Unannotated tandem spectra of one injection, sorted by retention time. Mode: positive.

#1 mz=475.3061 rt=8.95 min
# ProductMz	I(rel)
475.3055	1.00
282.2776	0.36
473.3434	0.30
375.2071	0.10
144.0777	0.10
177.1110	0.09
166.0877	0.08
283.2755	0.07
472.7936	0.06
133.0829	0.06
221.1351	0.06
333.1882	0.06

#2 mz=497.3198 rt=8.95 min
# ProductMz	I(rel)
497.3180	1.00
177.1076	0.19
171.1015	0.14
284.2660	0.14
133.0829	0.12
283.2663	0.11
427.2126	0.11

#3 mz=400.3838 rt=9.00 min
# ProductMz	I(rel)
311.2987	1.00
312.3000	0.90
400.3813	0.29
313.3019	0.10
311.8777	0.09

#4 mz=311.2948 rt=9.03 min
# ProductMz	I(rel)
311.2944	1.00

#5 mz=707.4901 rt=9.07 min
# ProductMz	I(rel)
707.4903	1.00
707.3853	0.02

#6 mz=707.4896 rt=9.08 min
# ProductMz	I(rel)
707.4909	1.00

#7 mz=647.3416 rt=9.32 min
# ProductMz	I(rel)
647.3425	1.00
527.3925	0.03
567.4037	0.02
528.3950	0.02

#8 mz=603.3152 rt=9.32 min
# ProductMz	I(rel)
603.3151	1.00
483.3657	0.07
523.3508	0.04
484.3700	0.03

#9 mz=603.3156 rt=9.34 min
# ProductMz	I(rel)
603.3137	1.00
483.3618	0.11
484.3728	0.03
133.0872	0.03
524.3690	0.02

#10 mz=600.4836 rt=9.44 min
# ProductMz	I(rel)
311.2947	1.00
215.1281	0.75
312.2974	0.26
600.4817	0.25
216.1288	0.14
125.0951	0.07

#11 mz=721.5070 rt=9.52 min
# ProductMz	I(rel)
721.5095	1.00

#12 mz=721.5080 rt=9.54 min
# ProductMz	I(rel)
721.5084	1.00

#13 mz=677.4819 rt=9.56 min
# ProductMz	I(rel)
677.4836	1.00
283.2637	0.01

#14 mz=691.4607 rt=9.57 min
# ProductMz	I(rel)
691.4597	1.00
633.4545	0.04
133.0849	0.03

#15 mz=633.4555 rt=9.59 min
# ProductMz	I(rel)
633.4562	1.00
283.2667	0.01

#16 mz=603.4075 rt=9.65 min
# ProductMz	I(rel)
603.4081	1.00
545.4026	0.12
600.3888	0.05

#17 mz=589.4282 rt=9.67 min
# ProductMz	I(rel)
589.4290	1.00

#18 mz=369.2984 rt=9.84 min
# ProductMz	I(rel)
369.2982	1.00
283.2637	0.13

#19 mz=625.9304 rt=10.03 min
# ProductMz	I(rel)
283.2649	1.00
133.0850	0.72
144.0745	0.62
177.1121	0.50
377.2131	0.46
284.2598	0.41
221.1356	0.34
311.2927	0.31
421.2409	0.30

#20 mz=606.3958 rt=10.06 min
# ProductMz	I(rel)
603.4445	1.00
604.4485	0.74
606.3943	0.69
144.0772	0.12
188.0982	0.05
177.1119	0.04
375.1931	0.04
166.0841	0.04
333.1871	0.04
221.1421	0.03

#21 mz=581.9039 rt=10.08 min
# ProductMz	I(rel)
283.2645	1.00
144.0754	0.31
177.1128	0.30
133.0862	0.28
377.2137	0.20
166.0870	0.19
311.2945	0.18
421.2428	0.17
284.2633	0.16
221.1370	0.16
333.1830	0.15
227.1666	0.13
199.1300	0.13
441.3166	0.12
368.3545	0.11

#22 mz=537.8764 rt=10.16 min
# ProductMz	I(rel)
133.0851	1.00
144.0751	0.98
283.2613	0.86
177.1121	0.82
210.1154	0.54
333.1823	0.51
166.0860	0.45
377.2116	0.38
481.2760	0.35
525.2845	0.34

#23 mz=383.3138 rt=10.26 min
# ProductMz	I(rel)
383.3132	1.00
214.2497	0.02

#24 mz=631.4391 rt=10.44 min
# ProductMz	I(rel)
631.4401	1.00
573.4372	0.07
309.2791	0.05

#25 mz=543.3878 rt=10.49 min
# ProductMz	I(rel)
543.3869	1.00
485.3835	0.12
486.3794	0.02

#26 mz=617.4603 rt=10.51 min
# ProductMz	I(rel)
617.4610	1.00

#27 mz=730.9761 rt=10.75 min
# ProductMz	I(rel)
730.9774	1.00
177.1135	0.11
144.0761	0.11
133.0850	0.10
166.0870	0.08
377.2158	0.08
188.1009	0.07
728.4925	0.07

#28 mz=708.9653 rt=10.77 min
# ProductMz	I(rel)
708.9658	1.00
166.0894	0.11
177.1136	0.11
144.0755	0.10

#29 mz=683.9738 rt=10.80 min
# ProductMz	I(rel)
133.0864	1.00
421.2425	0.56
377.2207	0.50
144.0750	0.40
166.0904	0.37
188.1015	0.32
177.1106	0.31
117.0919	0.24

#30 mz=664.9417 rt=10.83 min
# ProductMz	I(rel)
664.9385	1.00
188.0998	0.11
177.1100	0.10
144.0739	0.08
166.0914	0.07
133.0905	0.07
457.3119	0.05

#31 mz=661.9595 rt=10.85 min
# ProductMz	I(rel)
659.4697	1.00
133.0858	0.91
177.1125	0.74
166.0883	0.61
144.0759	0.57
421.2369	0.44
117.0921	0.31
102.0665	0.26
377.2169	0.23
210.1153	0.21
551.3076	0.21
657.3652	0.20
188.1042	0.20
221.1379	0.19
419.2203	0.19

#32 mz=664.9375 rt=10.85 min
# ProductMz	I(rel)
664.9383	1.00
144.0745	0.17
188.0999	0.10
529.3680	0.06

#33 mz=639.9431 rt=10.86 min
# ProductMz	I(rel)
133.0853	1.00
144.0749	0.92
177.1135	0.70
421.2382	0.41
377.2126	0.41
311.2931	0.40
188.1034	0.33
166.0907	0.31
210.1194	0.30
232.1324	0.29
399.2758	0.28

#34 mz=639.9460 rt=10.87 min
# ProductMz	I(rel)
133.0851	1.00
144.0753	0.82
166.0893	0.69
177.1117	0.65
188.1028	0.52
421.2423	0.48
221.1383	0.43
102.0653	0.43
333.1889	0.42
377.2113	0.36
613.3406	0.33
569.3103	0.30
465.2734	0.27
210.1158	0.24

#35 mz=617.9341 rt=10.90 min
# ProductMz	I(rel)
615.4412	1.00
177.1132	0.61
133.0853	0.57
166.0885	0.31
377.2141	0.30
221.1372	0.30
613.3394	0.27
144.0745	0.26
421.2429	0.24
333.1909	0.22
210.1186	0.21
232.1261	0.20
178.1169	0.18

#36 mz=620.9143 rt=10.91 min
# ProductMz	I(rel)
620.9144	1.00
144.0757	0.11
133.0881	0.11
177.1126	0.10
377.2207	0.07
221.1439	0.06

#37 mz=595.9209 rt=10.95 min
# ProductMz	I(rel)
177.1116	1.00
133.0857	0.75
144.0771	0.49
377.2180	0.49
421.2410	0.46
166.0891	0.45
188.1032	0.44
221.1451	0.35
222.1384	0.32

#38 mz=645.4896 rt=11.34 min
# ProductMz	I(rel)
645.4930	1.00

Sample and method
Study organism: Homo sapiens
MS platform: maXis
Health: no asthma
Material: child mattress dust
Dataset: Mattress Dust
Keywords: asthma
MassIVE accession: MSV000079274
